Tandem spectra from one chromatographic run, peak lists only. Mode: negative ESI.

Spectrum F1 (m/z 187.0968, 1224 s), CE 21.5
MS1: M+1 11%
**MAJOR (> 30 %)** 125.0959 / 159.8928 / 187.0969
**MODERATE (5–30 %)** 142.8967 / 143.8978 / 158.8919
**MINOR (≤ 5 %)** 59.0122 / 95.0093 / 115.9196 / 116.9269 / 125.0596 / 126.0996 / 143.0701 / 143.1578

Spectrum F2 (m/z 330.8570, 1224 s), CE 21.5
**MAJOR (> 30 %)** 240.8249
**MODERATE (5–30 %)** 239.8170
**MINOR (≤ 5 %)** 156.8939 / 303.7361

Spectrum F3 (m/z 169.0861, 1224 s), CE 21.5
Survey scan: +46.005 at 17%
**MAJOR (> 30 %)** 125.0957 / 169.0861
**MODERATE (5–30 %)** 67.9986 / 71.0489 / 97.0639 / 125.0595

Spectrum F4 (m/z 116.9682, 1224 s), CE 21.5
**MAJOR (> 30 %)** 99.9243
**MODERATE (5–30 %)** 71.0894 / 100.9244

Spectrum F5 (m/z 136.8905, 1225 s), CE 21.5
**MAJOR (> 30 %)** 136.8905
**MODERATE (5–30 %)** 93.0332
**MINOR (≤ 5 %)** 99.0394

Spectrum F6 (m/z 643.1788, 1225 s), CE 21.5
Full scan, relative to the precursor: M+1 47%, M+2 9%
**MAJOR (> 30 %)** 115.9195 / 158.9745
**MODERATE (5–30 %)** 71.0640 / 100.9322
**MINOR (≤ 5 %)** 68.0194 / 355.4046

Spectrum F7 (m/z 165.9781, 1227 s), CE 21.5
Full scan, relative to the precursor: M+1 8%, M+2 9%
**MAJOR (> 30 %)** 165.9781
**MINOR (≤ 5 %)** 53.9740 / 134.0055

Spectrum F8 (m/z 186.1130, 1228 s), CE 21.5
**MAJOR (> 30 %)** 125.0958 / 158.8921 / 186.1126
**MODERATE (5–30 %)** 139.8888 / 142.8970
**MINOR (≤ 5 %)** 79.9300 / 115.9193

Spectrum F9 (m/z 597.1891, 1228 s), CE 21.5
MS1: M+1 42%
**MAJOR (> 30 %)** 115.9193 / 158.9744
**MODERATE (5–30 %)** 71.0918 / 100.9323 / 112.9844
**MINOR (≤ 5 %)** 54.0748 / 64.0309 / 71.0871 / 71.0956 / 71.0987 / 183.8555 / 418.9783

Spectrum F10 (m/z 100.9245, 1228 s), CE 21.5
**MAJOR (> 30 %)** 100.9321
**MODERATE (5–30 %)** 99.9243 / 100.9246
**MINOR (≤ 5 %)** 100.8958 / 100.9024 / 100.9653

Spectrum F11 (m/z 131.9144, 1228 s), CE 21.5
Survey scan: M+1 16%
**MAJOR (> 30 %)** 115.9194
**MODERATE (5–30 %)** 99.9243 / 100.9322

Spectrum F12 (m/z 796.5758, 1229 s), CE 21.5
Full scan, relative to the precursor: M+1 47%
**MAJOR (> 30 %)** 115.9193 / 158.9745
**MODERATE (5–30 %)** 100.9322
**MINOR (≤ 5 %)** 277.2177

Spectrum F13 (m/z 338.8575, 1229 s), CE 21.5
**MAJOR (> 30 %)** 163.1115 / 248.8258

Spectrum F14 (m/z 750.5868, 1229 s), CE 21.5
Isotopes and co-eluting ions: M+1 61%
**MAJOR (> 30 %)** 112.9843
**MODERATE (5–30 %)** 68.9942
**MINOR (≤ 5 %)** 71.0929

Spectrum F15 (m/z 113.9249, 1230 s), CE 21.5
**MAJOR (> 30 %)** 113.9249
**MODERATE (5–30 %)** 68.9942 / 69.9976 / 97.9299
**MINOR (≤ 5 %)** 57.0332

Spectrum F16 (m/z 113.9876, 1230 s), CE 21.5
**MAJOR (> 30 %)** 68.9942 / 69.9976 / 97.9299
**MODERATE (5–30 %)** 113.9878
**MINOR (≤ 5 %)** 57.0330 / 59.0489

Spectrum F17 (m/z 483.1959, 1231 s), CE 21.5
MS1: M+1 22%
**MAJOR (> 30 %)** 115.9194 / 158.9746
**MODERATE (5–30 %)** 55.0371 / 66.0553 / 100.9320 / 398.3423 / 405.7970 / 417.2893 / 456.9619

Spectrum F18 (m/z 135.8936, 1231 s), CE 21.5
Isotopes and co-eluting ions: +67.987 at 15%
**MAJOR (> 30 %)** 135.8935
**MODERATE (5–30 %)** 93.0331
**MINOR (≤ 5 %)** 77.1044 / 99.9245

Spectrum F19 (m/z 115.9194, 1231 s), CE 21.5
**MAJOR (> 30 %)** 115.9194
**MODERATE (5–30 %)** 99.9244

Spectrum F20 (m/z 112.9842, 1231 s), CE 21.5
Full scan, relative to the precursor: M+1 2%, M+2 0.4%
**MAJOR (> 30 %)** 68.9942
**MODERATE (5–30 %)** 112.9842

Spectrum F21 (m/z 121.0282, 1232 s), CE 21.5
**MAJOR (> 30 %)** 121.0282
**MODERATE (5–30 %)** 94.0287
**MINOR (≤ 5 %)** 54.9150

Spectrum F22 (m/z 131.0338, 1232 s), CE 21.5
**MAJOR (> 30 %)** 113.9249
**MODERATE (5–30 %)** 85.0644 / 87.0439 / 99.9243 / 131.0335
**MINOR (≤ 5 %)** 85.0289 / 98.9373

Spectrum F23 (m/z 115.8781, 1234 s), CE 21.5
**MAJOR (> 30 %)** 99.9243
**MODERATE (5–30 %)** 115.8799

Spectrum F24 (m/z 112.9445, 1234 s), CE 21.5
**MAJOR (> 30 %)** 68.9943

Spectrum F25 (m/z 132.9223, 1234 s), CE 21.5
**MAJOR (> 30 %)** 115.9194
**MODERATE (5–30 %)** 100.9322 / 132.9223
**MINOR (≤ 5 %)** 116.9196

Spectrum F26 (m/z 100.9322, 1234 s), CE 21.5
**MAJOR (> 30 %)** 100.9322
**MODERATE (5–30 %)** 99.9244 / 100.9247
**MINOR (≤ 5 %)** 100.8966 / 100.9030 / 100.9649

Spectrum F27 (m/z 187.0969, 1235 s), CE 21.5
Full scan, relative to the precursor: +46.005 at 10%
**MAJOR (> 30 %)** 125.0959 / 187.0968
**MODERATE (5–30 %)** 142.8973 / 143.8979 / 158.8920 / 159.8927
**MINOR (≤ 5 %)** 68.0708 / 99.9243 / 113.9248 / 115.9193 / 125.0598 / 126.0994 / 149.8869 / 169.0859

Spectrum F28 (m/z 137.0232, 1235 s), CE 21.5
**MAJOR (> 30 %)** 93.0331 / 137.0232
**MODERATE (5–30 %)** 53.0818 / 83.8755 / 108.0203

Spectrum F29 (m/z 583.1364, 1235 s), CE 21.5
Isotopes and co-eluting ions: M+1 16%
**MAJOR (> 30 %)** 100.9320 / 115.9193 / 144.9224
**MODERATE (5–30 %)** 148.1432 / 456.4024

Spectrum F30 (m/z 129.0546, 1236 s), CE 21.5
**MAJOR (> 30 %)** 99.9245
**MODERATE (5–30 %)** 84.9373 / 85.0281 / 85.0647 / 97.9296 / 129.0541

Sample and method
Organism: Solanum lycopersicum
Acquired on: Thermo Q Exactive Plus Orbitrap
Method: C30 reversed phase, negative mode
Material: roots
Extract: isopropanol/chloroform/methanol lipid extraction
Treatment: hypoxia (48 h waterlogging)
Strain: Moneymaker
Sample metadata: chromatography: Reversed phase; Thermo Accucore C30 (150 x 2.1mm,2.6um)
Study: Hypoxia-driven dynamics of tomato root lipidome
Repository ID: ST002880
